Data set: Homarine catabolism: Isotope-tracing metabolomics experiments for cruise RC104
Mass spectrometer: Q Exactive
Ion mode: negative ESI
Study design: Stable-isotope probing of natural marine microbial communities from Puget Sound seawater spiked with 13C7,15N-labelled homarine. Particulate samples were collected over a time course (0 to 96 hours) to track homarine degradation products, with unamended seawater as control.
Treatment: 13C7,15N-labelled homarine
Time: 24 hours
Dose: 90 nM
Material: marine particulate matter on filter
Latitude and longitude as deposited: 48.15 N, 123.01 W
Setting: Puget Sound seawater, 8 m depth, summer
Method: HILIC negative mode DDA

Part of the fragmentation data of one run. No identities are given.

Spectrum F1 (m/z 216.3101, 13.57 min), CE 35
65.957/10.3; 66.965/16.3; 67.956/9.2; 67.961/10.7; 68.969/18.1; 78.958/10.5; 92.049/9.6; 106.040/7.2; 144.008/100.0; 144.996/7.5; 147.066/8.9; 148.112/23.6; 148.961/12.7; 149.962/44.9; 150.119/7.2; 150.958/48.1; 163.062/6.7; 175.941/10.0; 176.880/19.1; 193.952/8.8

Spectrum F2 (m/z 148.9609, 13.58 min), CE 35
74.993/56.9; 106.040/2.7; 148.961/100.0

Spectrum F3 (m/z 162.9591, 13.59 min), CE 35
56.995/100.0; 61.987/4.0; 75.008/4.2; 82.040/9.7; 87.007/4.0; 99.008/4.2; 101.023/11.4; 105.018/9.0; 119.034/4.1; 120.056/4.6; 121.040/5.2; 121.051/34.1; 122.966/41.5; 136.051/8.1; 140.977/30.2; 145.013/15.7; 162.959/8.8

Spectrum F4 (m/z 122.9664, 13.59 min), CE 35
53.950/11.9; 56.995/82.9; 58.029/26.7; 59.984/35.2; 60.992/23.6; 62.023/13.9; 64.018/14.2; 65.013/21.2; 66.985/12.6; 81.045/100.0; 82.028/51.4; 95.013/17.7; 95.060/25.4

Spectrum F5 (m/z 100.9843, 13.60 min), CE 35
56.995/93.7; 57.033/22.0; 58.029/53.3; 60.992/45.9; 74.993/100.0

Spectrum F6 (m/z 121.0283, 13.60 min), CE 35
51.057/7.6; 65.997/19.9; 67.081/7.0; 93.033/33.0; 94.029/18.2; 94.992/69.9; 109.998/6.9; 121.028/100.0

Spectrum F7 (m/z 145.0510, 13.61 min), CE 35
65.013/6.0; 69.945/6.3; 72.940/4.9; 77.013/7.6; 91.029/5.2; 118.040/100.0; 145.051/42.3

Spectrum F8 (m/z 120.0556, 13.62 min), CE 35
61.987/13.6; 65.013/3.9; 79.029/2.3; 94.992/3.3; 105.032/2.2; 120.056/100.0

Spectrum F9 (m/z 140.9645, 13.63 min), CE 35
63.961/8.1; 74.993/100.0

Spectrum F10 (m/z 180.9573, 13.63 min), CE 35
74.993/100.0; 93.033/20.4; 137.023/9.1; 140.965/45.7; 158.975/17.7; 180.957/4.6

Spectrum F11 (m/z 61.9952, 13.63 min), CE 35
61.987/100.0; 61.995/23.6

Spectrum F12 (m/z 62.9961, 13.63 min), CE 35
60.992/0.5; 62.996/100.0

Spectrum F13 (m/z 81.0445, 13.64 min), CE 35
58.972/1.0; 64.018/4.7; 65.013/15.9; 70.922/1.0; 75.910/0.9; 78.958/4.9; 81.045/100.0

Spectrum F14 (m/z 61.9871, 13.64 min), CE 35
61.987/100.0; 61.995/24.3

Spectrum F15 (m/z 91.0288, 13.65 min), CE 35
50.002/27.4; 59.966/6.3; 74.990/69.5; 79.963/5.5; 91.029/100.0

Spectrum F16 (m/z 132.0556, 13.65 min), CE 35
50.002/4.2; 64.018/4.4; 65.013/7.8; 67.029/37.6; 71.013/51.8; 72.992/8.8; 75.008/5.1; 81.045/12.2; 89.023/11.6; 91.029/61.7; 93.000/4.7; 105.045/16.8; 115.003/100.0; 132.056/44.6

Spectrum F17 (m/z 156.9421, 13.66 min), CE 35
90.970/100.0; 93.053/6.8; 156.942/6.2

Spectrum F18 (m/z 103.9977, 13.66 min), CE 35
52.255/5.5; 58.902/6.2; 60.008/100.0; 73.125/7.6; 73.127/7.0; 73.135/6.7; 92.779/7.4; 100.296/6.3

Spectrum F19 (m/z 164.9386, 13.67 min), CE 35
90.970/20.8; 121.028/100.0; 164.939/14.6

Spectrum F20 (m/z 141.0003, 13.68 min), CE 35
63.961/8.2; 74.993/100.0; 141.001/6.8

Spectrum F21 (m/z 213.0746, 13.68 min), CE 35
63.961/9.4; 64.969/19.9; 65.969/1.5; 92.049/2.8; 93.053/3.3; 136.043/2.4; 137.046/1.6; 141.001/3.4; 142.004/4.3; 147.100/7.1; 148.112/1.5; 149.116/11.9; 156.012/1.6; 157.015/2.0; 213.078/100.0

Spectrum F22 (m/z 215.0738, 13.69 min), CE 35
65.957/10.4; 66.965/23.4; 74.993/2.1; 92.049/3.2; 93.053/3.4; 138.039/3.3; 139.042/1.7; 142.996/3.6; 144.000/5.2; 144.008/3.7; 147.100/8.3; 148.961/28.2; 149.116/11.4; 158.007/1.3; 159.011/2.1; 171.019/1.4; 174.940/7.5; 188.954/2.2; 192.951/4.9; 215.074/100.0

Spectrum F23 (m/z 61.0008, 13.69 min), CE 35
60.992/100.0

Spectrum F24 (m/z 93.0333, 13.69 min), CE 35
55.947/0.7; 65.013/4.8; 65.038/2.0; 65.997/2.3; 73.010/6.4; 74.990/2.5; 76.986/0.7; 90.970/2.4; 93.033/100.0

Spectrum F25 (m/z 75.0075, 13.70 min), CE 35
59.959/19.3; 59.966/100.0; 72.927/19.5

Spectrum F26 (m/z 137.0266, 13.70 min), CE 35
74.023/49.5; 74.999/14.3; 92.033/9.2; 93.033/4.7; 119.016/100.0; 137.027/31.7

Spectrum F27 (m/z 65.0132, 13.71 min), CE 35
64.006/1.9; 64.969/1.2; 65.013/100.0

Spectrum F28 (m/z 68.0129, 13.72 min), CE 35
50.002/33.7; 65.997/4.0; 68.013/100.0

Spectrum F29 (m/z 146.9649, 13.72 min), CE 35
61.987/100.0

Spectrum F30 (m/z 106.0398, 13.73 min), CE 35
59.995/0.7; 64.018/10.1; 65.013/14.2; 79.029/0.9; 103.919/1.0; 106.040/100.0

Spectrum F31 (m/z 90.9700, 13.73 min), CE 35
50.002/4.3; 53.013/0.7; 64.018/0.9; 64.950/0.8; 74.990/7.9; 90.970/100.0

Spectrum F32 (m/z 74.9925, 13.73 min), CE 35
59.966/3.5; 72.992/0.6; 73.092/0.6; 73.094/0.6; 74.993/100.0

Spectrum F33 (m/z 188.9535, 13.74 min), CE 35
56.995/19.5; 74.993/15.3; 90.970/5.2; 148.961/100.0; 174.941/8.8; 188.954/11.7

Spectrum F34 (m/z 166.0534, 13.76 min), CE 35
79.956/45.7; 80.964/3.4; 122.024/3.8; 122.032/10.0; 124.051/2.3; 166.054/100.0

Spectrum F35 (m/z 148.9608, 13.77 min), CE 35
74.993/60.4; 106.040/4.1; 148.961/100.0

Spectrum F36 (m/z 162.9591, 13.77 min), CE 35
56.995/100.0; 82.040/11.5; 120.056/4.6; 121.051/36.2; 122.967/40.6; 136.051/8.8; 140.977/28.7; 162.959/7.8

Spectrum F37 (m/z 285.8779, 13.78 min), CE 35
56.995/4.9; 61.987/6.0; 74.993/7.6; 85.926/3.8; 98.895/3.9; 106.846/4.4; 156.943/6.4; 162.099/4.0; 192.884/4.4; 212.075/7.1; 219.906/16.5; 232.896/20.4; 272.200/5.0; 272.889/62.0; 285.878/100.0

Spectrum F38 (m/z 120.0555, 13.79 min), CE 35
50.895/2.1; 51.049/2.2; 61.987/18.2; 65.013/4.2; 94.992/4.2; 120.056/100.0

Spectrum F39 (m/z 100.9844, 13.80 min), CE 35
56.995/93.6; 56.996/16.7; 57.033/24.1; 58.029/68.6; 60.992/40.1; 60.997/14.4; 66.992/19.8; 74.993/100.0; 96.083/17.7

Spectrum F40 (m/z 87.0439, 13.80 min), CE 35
50.903/5.1; 54.032/5.2; 72.878/6.2; 72.953/6.3; 87.044/100.0

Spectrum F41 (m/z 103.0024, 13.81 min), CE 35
59.013/100.0; 60.008/7.8; 61.894/6.0; 67.083/5.7; 73.090/5.3; 103.002/6.3

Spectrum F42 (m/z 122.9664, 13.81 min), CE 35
56.995/42.5; 58.029/14.7; 59.984/10.9; 60.992/11.9; 65.013/15.5; 81.045/100.0; 82.029/31.2; 96.044/11.0; 112.950/8.4; 118.856/8.3

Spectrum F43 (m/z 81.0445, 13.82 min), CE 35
64.018/5.5; 65.013/18.6; 66.918/0.9; 70.893/1.0; 78.958/4.1; 81.045/100.0

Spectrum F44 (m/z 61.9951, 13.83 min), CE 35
61.987/100.0; 61.995/23.6

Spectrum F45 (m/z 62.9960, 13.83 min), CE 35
60.992/0.5; 62.996/100.0

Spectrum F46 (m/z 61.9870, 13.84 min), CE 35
61.987/100.0; 61.995/24.3

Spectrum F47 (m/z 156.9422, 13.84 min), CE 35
90.970/100.0; 93.053/6.4; 156.942/5.9

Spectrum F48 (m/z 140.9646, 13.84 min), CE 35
63.961/9.3; 74.993/100.0

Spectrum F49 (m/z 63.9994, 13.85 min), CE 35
50.964/2.6; 63.999/100.0

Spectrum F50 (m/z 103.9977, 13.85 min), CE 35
60.008/100.0; 72.986/7.6; 73.065/6.4

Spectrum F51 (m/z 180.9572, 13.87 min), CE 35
74.993/100.0; 93.033/6.6; 140.965/46.7; 158.975/18.1

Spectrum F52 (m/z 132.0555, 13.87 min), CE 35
64.018/5.5; 65.013/14.8; 67.029/64.6; 71.011/6.7; 71.013/51.2; 72.992/9.4; 81.045/19.8; 88.039/5.7; 89.023/5.7; 91.029/100.0; 93.000/7.2; 105.045/31.2; 115.003/94.0; 132.056/95.0

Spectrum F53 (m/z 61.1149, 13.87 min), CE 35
60.992/100.0

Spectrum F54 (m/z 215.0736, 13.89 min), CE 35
65.957/11.4; 66.965/21.5; 74.993/3.0; 92.049/2.5; 93.053/3.6; 138.039/2.8; 142.996/4.2; 144.000/4.7; 144.008/5.1; 147.100/8.9; 148.961/37.8; 149.116/12.8; 149.962/1.5; 156.942/1.7; 158.007/1.6; 159.010/2.3; 174.940/9.8; 188.954/3.9; 192.951/6.7; 215.074/100.0

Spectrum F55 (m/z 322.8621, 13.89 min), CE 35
217.191/6.9; 230.911/4.1; 256.891/100.0; 270.904/4.3; 296.883/69.8; 322.862/64.3

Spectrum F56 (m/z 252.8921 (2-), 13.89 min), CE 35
74.993/12.4; 90.970/4.9; 219.906/46.0; 232.896/100.0; 233.398/5.2; 239.903/4.5; 252.892/8.0; 413.833/14.0; 439.812/6.6

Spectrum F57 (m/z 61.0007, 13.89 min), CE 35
60.992/100.0

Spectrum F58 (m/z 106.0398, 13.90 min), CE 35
59.995/1.6; 61.059/0.7; 62.029/0.7; 64.018/11.1; 65.013/14.8; 86.869/0.7; 103.919/1.4; 106.040/100.0

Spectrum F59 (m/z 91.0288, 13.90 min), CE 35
50.002/15.4; 59.048/6.1; 59.966/7.8; 64.018/4.7; 74.990/81.7; 75.961/5.1; 83.976/5.0; 91.029/100.0

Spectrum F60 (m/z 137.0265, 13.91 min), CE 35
67.029/7.7; 72.003/7.1; 74.023/57.4; 74.999/18.7; 92.033/8.6; 93.033/14.0; 119.016/100.0; 133.130/8.2; 137.027/25.6

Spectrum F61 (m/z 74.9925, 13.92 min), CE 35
53.051/0.5; 59.966/2.8; 72.992/0.8; 74.993/100.0

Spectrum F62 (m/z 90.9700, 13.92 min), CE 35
50.002/2.1; 74.990/10.0; 85.089/0.7; 90.970/100.0

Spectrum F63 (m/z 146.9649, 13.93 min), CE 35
61.987/100.0; 105.045/5.2
